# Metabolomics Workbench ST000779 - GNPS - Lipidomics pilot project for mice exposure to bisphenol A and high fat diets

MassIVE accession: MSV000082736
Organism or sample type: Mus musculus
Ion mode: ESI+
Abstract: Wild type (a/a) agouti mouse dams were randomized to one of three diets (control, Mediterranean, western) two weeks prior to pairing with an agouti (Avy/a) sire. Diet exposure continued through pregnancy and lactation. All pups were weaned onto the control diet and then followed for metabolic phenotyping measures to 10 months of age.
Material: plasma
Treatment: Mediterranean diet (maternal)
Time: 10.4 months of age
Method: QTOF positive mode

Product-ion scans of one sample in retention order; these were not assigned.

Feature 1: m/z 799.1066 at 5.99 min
<peaks>
'184.074': 26
'217.018': 6
'411.047': 11
'794.573': 100
</peaks>

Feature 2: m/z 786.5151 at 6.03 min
<peaks>
'184.073': 20
'595.468': 5
'719.467': 6
'770.573': 100
'778.537': 46
</peaks>

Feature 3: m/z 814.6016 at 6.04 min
<peaks>
'184.072': 29
'603.031': 6
'603.539': 4
'629.542': 4
'673.511': 4
'719.463': 5
'756.555': 20
'770.570': 80
'778.537': 28
'786.599': 100
'797.052': 4
</peaks>

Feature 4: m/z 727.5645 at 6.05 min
<peaks>
'184.073': 34
'544.510': 5
'603.533': 100
'668.498': 11
'717.584': 76
'727.566': 45
</peaks>

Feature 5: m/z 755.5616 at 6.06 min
<peaks>
'146.981': 5
'184.073': 17
'549.488': 8
'571.474': 22
'572.474': 7
'695.465': 29
'696.468': 10
'739.527': 100
</peaks>

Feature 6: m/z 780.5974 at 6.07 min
<peaks>
'184.073': 52
'625.506': 6
'681.475': 11
'695.460': 6
'739.529': 14
'754.536': 29
'755.539': 40
'766.576': 100
</peaks>

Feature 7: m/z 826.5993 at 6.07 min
<peaks>
'184.073': 19
'681.471': 4
'754.535': 6
'755.536': 5
'766.573': 20
'780.566': 100
'826.599': 46
</peaks>

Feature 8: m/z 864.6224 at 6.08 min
<peaks>
'184.074': 12
'806.571': 100
'856.589': 10
'864.626': 17
</peaks>

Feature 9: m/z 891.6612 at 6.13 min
<peaks>
'184.073': 14
'808.577': 29
'809.584': 65
'820.588': 8
'832.587': 5
'833.590': 68
'891.659': 100
</peaks>

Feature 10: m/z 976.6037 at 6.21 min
<peaks>
'184.073': 15
'782.571': 100
'832.588': 12
'835.597': 35
'976.601': 21
</peaks>

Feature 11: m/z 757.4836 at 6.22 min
<peaks>
'184.074': 30
'720.557': 100
</peaks>

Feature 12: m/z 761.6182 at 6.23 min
<peaks>
'184.075': 100
'185.078': 43
'186.079': 32
'187.082': 4
'720.559': 6
'759.172': 8
</peaks>

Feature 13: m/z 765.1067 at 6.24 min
<peaks>
'184.075': 20
'185.077': 9
'186.079': 6
'579.536': 100
'580.540': 97
'623.505': 36
'624.508': 57
'761.582': 83
</peaks>

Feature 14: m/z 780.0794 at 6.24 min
<peaks>
'146.982': 7
'184.075': 8
'575.505': 13
'579.537': 96
'580.539': 100
'597.486': 55
'623.506': 34
'624.507': 58
'721.475': 89
'758.569': 9
'759.579': 9
'761.581': 8
'764.542': 36
'765.539': 76
</peaks>

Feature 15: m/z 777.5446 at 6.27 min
<peaks>
'579.537': 100
'623.507': 19
'764.536': 38
</peaks>

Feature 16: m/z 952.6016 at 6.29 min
<peaks>
'184.075': 30
'758.573': 100
'808.589': 16
'952.603': 27
</peaks>

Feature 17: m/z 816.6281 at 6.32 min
<peaks>
'184.074': 100
'758.572': 65
'784.588': 31
'816.621': 16
</peaks>

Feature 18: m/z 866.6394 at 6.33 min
<peaks>
'184.074': 16
'758.570': 7
'808.588': 100
'858.604': 24
'866.639': 19
</peaks>

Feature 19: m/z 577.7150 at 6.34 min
<peaks>
'81.078': 7
'109.107': 5
'327.074': 10
'327.087': 7
'327.295': 100
</peaks>

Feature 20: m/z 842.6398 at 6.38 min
<peaks>
'184.075': 10
'784.587': 100
'830.570': 9
'842.638': 23
</peaks>

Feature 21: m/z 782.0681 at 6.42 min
<peaks>
'184.074': 62
'746.571': 100
</peaks>

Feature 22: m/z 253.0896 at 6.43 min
<peaks>
'59.064': 41
'116.968': 27
'195.036': 100
'217.018': 25
'253.089': 8
</peaks>

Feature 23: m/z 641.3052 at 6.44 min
<peaks>
'195.036': 25
'197.011': 4
'198.990': 4
'213.006': 6
'214.987': 11
'217.016': 5
'229.000': 13
'232.995': 3
'265.077': 4
'267.268': 8
'279.094': 3
'427.251': 80
'445.023': 5
'641.302': 100
</peaks>

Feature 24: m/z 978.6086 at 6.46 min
<peaks>
'184.074': 18
'784.586': 100
'809.589': 7
'810.595': 28
'978.615': 31
</peaks>

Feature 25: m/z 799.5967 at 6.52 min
<peaks>
'184.073': 35
'185.076': 4
'734.570': 48
'748.525': 5
'753.594': 5
'792.592': 100
'799.595': 89
</peaks>

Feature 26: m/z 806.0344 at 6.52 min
<peaks>
'184.072': 15
'185.076': 5
'734.569': 27
'792.591': 62
'799.599': 100
</peaks>

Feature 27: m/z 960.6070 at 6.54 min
<peaks>
'184.073': 4
'647.503': 28
'766.571': 8
'771.491': 28
'772.586': 29
'818.601': 12
'830.569': 100
</peaks>

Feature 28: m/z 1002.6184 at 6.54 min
<peaks>
'184.073': 10
'647.502': 8
'766.575': 7
'771.499': 8
'772.587': 10
'808.587': 100
'818.594': 5
'830.567': 40
'1002.615': 30
</peaks>

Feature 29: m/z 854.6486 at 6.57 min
<peaks>
'184.074': 16
'647.505': 5
'729.485': 8
'788.574': 100
'796.588': 87
'854.653': 32
</peaks>

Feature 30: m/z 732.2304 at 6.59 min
<peaks>
'184.073': 18
'217.018': 100
'411.047': 11
</peaks>
